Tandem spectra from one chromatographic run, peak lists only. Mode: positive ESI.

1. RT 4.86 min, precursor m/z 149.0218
m_z = [149.0229, 130.9464, 121.0304]
h = [100, 9, 22]

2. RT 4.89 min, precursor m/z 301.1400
m_z = [301.1443, 282.2776, 254.9014, 245.0885, 189.1139, 184.8875, 149.0995, 131.0863, 125.0957]
h = [100, 8, 10, 12, 8, 10, 5, 7, 10]

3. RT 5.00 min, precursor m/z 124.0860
m_z = [124.0854, 123.0889, 122.9629]
h = [100, 31, 19]

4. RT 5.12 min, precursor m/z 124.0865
m_z = [124.3529, 124.2427, 124.0863, 124.0424, 123.0890]
h = [11, 4, 100, 8, 12]

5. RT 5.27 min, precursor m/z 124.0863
m_z = [124.0856, 123.0904, 122.9628]
h = [100, 15, 4]

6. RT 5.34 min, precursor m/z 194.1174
m_z = [194.1190, 151.0948, 135.0414, 126.9731, 125.0309, 89.0406]
h = [100, 11, 11, 13, 11, 13]

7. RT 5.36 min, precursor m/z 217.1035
m_z = [217.1018, 175.9744]
h = [100, 10]

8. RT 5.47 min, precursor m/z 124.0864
m_z = [124.0876, 123.0914]
h = [100, 14]

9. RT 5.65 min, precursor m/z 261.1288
m_z = [261.1306, 259.1164, 254.9488, 213.9678]
h = [100, 11, 3, 5]

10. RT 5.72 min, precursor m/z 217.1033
m_z = [217.1042, 215.0938, 178.0734, 174.8967, 174.1925]
h = [100, 9, 10, 4, 7]

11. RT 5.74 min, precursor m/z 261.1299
m_z = [261.1320, 239.8841, 224.9286, 190.9556, 129.0699, 119.0851]
h = [100, 8, 10, 14, 14, 13]

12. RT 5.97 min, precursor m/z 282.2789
m_z = [282.2767, 265.2427, 263.2228, 248.2429, 247.2357, 221.0172, 203.8604, 180.1131, 177.1587, 170.1491, 156.1345, 152.1484, 151.1467, 149.1344, 142.1197, 139.1153, 128.1041, 121.1002, 111.0848, 109.1031, 100.0728, 99.0811, 98.0662, 97.0991, 83.0881, 83.0523, 82.9603, 81.0667]
h = [100, 20, 6, 8, 12, 8, 6, 8, 9, 7, 7, 8, 20, 6, 9, 8, 8, 14, 9, 7, 19, 10, 7, 10, 14, 8, 7, 9]

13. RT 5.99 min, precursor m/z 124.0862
m_z = [124.1233, 124.0878, 124.0386, 123.0931]
h = [8, 100, 23, 23]

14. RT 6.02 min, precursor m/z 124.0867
m_z = [124.0868, 81.0730]
h = [100, 10]

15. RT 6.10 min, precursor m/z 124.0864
m_z = [124.0861, 95.0878]
h = [100, 5]

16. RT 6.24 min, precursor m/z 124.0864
m_z = [124.0858, 88.0002]
h = [100, 9]

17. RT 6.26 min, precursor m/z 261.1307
m_z = [261.1286, 259.1147, 233.8949, 202.7758, 201.2315, 113.0595]
h = [100, 11, 8, 6, 9, 9]

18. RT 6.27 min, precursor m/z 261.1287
m_z = [261.1309, 203.0584, 123.0769, 109.1081, 109.0607]
h = [100, 5, 9, 4, 12]

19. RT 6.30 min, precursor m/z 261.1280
m_z = [261.1286, 259.1175, 236.8799, 234.1496]
h = [100, 30, 10, 5]

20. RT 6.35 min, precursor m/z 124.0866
m_z = [124.0864, 123.0882]
h = [100, 17]

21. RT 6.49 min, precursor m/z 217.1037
m_z = [217.1030, 215.0846, 174.1794, 171.1623, 152.8910]
h = [100, 8, 9, 11, 5]

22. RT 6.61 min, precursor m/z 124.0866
m_z = [124.0863, 124.0348, 123.9641, 123.0945]
h = [100, 6, 8, 27]

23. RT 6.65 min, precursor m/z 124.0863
m_z = [124.0861, 83.0598]
h = [100, 3]

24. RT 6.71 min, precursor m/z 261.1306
m_z = [261.1294, 259.1687, 238.2563, 126.0536, 124.0889]
h = [100, 10, 4, 11, 10]

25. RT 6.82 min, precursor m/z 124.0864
m_z = [124.0868, 83.1584]
h = [100, 5]

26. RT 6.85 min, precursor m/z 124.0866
m_z = [124.0863, 107.0575, 83.0572]
h = [100, 5, 10]

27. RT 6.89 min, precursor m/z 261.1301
m_z = [261.1308, 201.0592, 163.0894, 125.0455]
h = [100, 9, 10, 6]

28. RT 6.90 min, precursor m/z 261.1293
m_z = [261.1276, 259.1147]
h = [100, 19]

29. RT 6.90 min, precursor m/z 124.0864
m_z = [124.0844, 83.0613]
h = [100, 5]

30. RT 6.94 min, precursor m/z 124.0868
m_z = [124.0879, 82.0620]
h = [100, 4]

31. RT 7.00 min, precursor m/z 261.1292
m_z = [261.1286, 259.1219, 244.1591, 242.1572, 239.0825, 193.0487, 177.9617]
h = [100, 8, 6, 14, 9, 10, 5]

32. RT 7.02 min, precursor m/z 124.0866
m_z = [124.0863, 83.0598]
h = [100, 12]

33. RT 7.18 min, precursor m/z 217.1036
m_z = [217.1026, 215.0875, 107.0847]
h = [100, 7, 13]

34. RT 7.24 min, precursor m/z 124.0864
m_z = [124.1466, 124.0870, 123.1129, 123.0921, 123.0536]
h = [2, 100, 3, 20, 3]

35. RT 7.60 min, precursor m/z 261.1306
m_z = [261.1286, 259.1036]
h = [100, 11]

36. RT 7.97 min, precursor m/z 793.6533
m_z = [793.6511, 791.5717, 791.2015, 791.0378, 790.1562, 782.8983, 723.5046, 721.4803, 674.9810, 634.3798, 545.3499, 538.5050, 442.7726, 402.1210, 398.3246, 313.3087, 312.2986, 284.8122, 266.8612, 243.1755, 212.0431, 199.1440, 180.9170, 160.1166, 149.1327, 124.9982, 101.0645, 80.0587]
h = [100, 1, 1, 1, 1, 1, 1, 1, 1, 1, 1, 1, 1, 1, 1, 1, 2, 1, 1, 1, 1, 1, 1, 1, 1, 1, 1, 1]

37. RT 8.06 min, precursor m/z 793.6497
m_z = [793.6536, 791.5017, 790.6854, 789.6719, 762.2794, 747.5172, 747.4815, 691.4561, 659.5743, 554.3881, 553.3833, 549.1199, 509.3846, 359.8187, 328.9333, 312.2986, 311.2936, 233.1696, 190.9001, 187.1038, 186.1051, 124.0836, 84.0893]
h = [100, 1, 1, 1, 1, 1, 1, 1, 1, 1, 2, 1, 1, 1, 1, 2, 1, 1, 1, 1, 1, 1, 1]

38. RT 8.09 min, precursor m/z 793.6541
m_z = [793.6539, 789.5981, 638.2230, 626.5707, 596.3568, 506.3504, 384.7385, 312.2935, 311.2932, 229.1136, 100.0883, 87.0466]
h = [100, 1, 1, 1, 1, 1, 1, 1, 1, 1, 1, 1]

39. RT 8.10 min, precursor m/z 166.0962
m_z = [166.0989, 142.9862, 125.0759, 124.0879, 110.0577, 83.0597]
h = [100, 9, 14, 36, 14, 20]

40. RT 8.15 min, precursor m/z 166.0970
m_z = [166.0950, 137.1027, 125.0798, 124.0875]
h = [62, 9, 11, 100]

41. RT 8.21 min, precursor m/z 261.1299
m_z = [261.1308, 259.1163, 201.1145, 177.1509, 151.0505, 135.1128, 109.0766]
h = [100, 20, 10, 10, 9, 12, 6]

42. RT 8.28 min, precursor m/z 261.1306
m_z = [261.1290, 259.2827, 259.1192, 145.0769, 144.0964, 124.0887, 111.0495]
h = [100, 8, 25, 9, 11, 7, 11]

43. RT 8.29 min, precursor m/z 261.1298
m_z = [261.1310, 259.1250, 238.8828, 217.0601, 214.1040, 203.0648, 201.0811, 179.1451, 164.0561, 151.0976, 135.1140, 126.1050]
h = [100, 20, 6, 8, 11, 8, 14, 5, 9, 8, 11, 7]

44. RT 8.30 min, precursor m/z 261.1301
m_z = [261.1315, 259.1142, 218.0835, 120.0644, 101.0645]
h = [100, 18, 9, 10, 16]

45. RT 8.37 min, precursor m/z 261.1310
m_z = [261.1333, 259.1109, 188.0782, 155.1426]
h = [100, 8, 5, 10]

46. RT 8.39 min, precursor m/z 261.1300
m_z = [261.1291, 259.1742, 242.1938, 222.0568, 220.1128, 174.9936, 85.0997]
h = [100, 8, 8, 7, 4, 7, 9]

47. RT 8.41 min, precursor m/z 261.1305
m_z = [261.1293, 259.1244, 232.1323, 228.0822, 192.1176, 178.0980]
h = [100, 15, 16, 10, 8, 7]

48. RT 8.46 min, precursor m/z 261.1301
m_z = [178.0958, 141.0648, 135.0886]
h = [67, 89, 100]

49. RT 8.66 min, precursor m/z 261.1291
m_z = [261.1315, 259.1120, 233.1292, 217.1591, 204.0781, 113.0738]
h = [100, 15, 2, 3, 2, 5]

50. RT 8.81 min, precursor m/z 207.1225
m_z = [207.1224, 178.1361, 166.0950, 165.1134, 165.0809, 148.0873, 148.0467, 124.0848]
h = [58, 9, 23, 100, 14, 9, 8, 7]

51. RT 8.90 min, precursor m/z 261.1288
m_z = [261.1293, 259.1118, 228.8770, 208.1749, 173.0853, 150.1102, 133.9767, 90.9670]
h = [100, 5, 5, 4, 8, 4, 3, 6]

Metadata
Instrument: maXis
Method: RP C18 LC-MS/MS positive, maXis qTOF
Run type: blank
Title: AMG 500 antibiotics 09222016
MassIVE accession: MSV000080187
